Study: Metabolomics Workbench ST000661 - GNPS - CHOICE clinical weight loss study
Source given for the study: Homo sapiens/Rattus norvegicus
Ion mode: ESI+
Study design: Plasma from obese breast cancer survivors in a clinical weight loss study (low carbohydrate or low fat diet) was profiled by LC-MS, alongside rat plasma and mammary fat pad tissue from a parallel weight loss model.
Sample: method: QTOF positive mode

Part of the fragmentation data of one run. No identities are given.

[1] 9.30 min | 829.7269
184.073[5%]
261.223[3%]
551.499[11%]
573.489[13%]
645.506[2%]
646.483[2%]
770.471[4%]
811.712[6%]
811.738[3%]
829.717[100%]

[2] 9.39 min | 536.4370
93.073[12%]
119.085[16%]
195.035[4%]
195.051[13%]
209.135[9%]
261.168[29%]
281.052[40%]
444.376[100%]
503.100[30%]
536.430[20%]

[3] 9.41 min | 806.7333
184.073[43%]
264.269[10%]
502.496[10%]
575.502[9%]
623.503[7%]
721.480[3%]
747.492[7%]
771.647[3%]
771.665[3%]
806.740[100%]

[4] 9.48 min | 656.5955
247.244[10%]
271.231[7%]
309.048[36%]
369.352[100%]
369.373[8%]
591.371[35%]
621.418[9%]
639.427[18%]
639.553[16%]
656.602[29%]

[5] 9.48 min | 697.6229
59.062[9%]
59.069[3%]
582.552[5%]
637.304[21%]
661.626[10%]
697.613[100%]
697.629[16%]

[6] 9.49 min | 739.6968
439.378[67%]
440.381[87%]
465.393[25%]
466.398[42%]
493.423[29%]
494.427[55%]
521.455[36%]
522.458[100%]
550.490[55%]
578.521[25%]

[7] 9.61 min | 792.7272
492.414[61%]
493.418[90%]
494.428[100%]
495.432[81%]
518.425[29%]
574.490[30%]
575.491[45%]
602.523[36%]
603.527[65%]
775.671[43%]

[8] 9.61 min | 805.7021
59.065[4%]
475.328[6%]
493.431[4%]
603.526[5%]
622.485[9%]
745.618[22%]
746.481[5%]
787.675[16%]
787.758[6%]
805.692[100%]

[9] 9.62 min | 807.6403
184.073[18%]
185.078[2%]
624.503[5%]
744.451[3%]
748.554[3%]
790.750[1%]
807.647[100%]

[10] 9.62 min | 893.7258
595.467[5%]
596.475[8%]
597.486[8%]
598.489[15%]
599.504[4%]
601.518[3%]
699.493[3%]
858.701[1%]
876.715[11%]
893.738[100%]

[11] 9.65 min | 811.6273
184.073[100%]
185.077[15%]
495.428[6%]
752.519[7%]
795.645[76%]

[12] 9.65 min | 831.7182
59.065[8%]
184.074[5%]
519.436[8%]
541.423[3%]
576.499[3%]
724.331[3%]
814.670[3%]
821.661[60%]
821.730[2%]
831.713[100%]
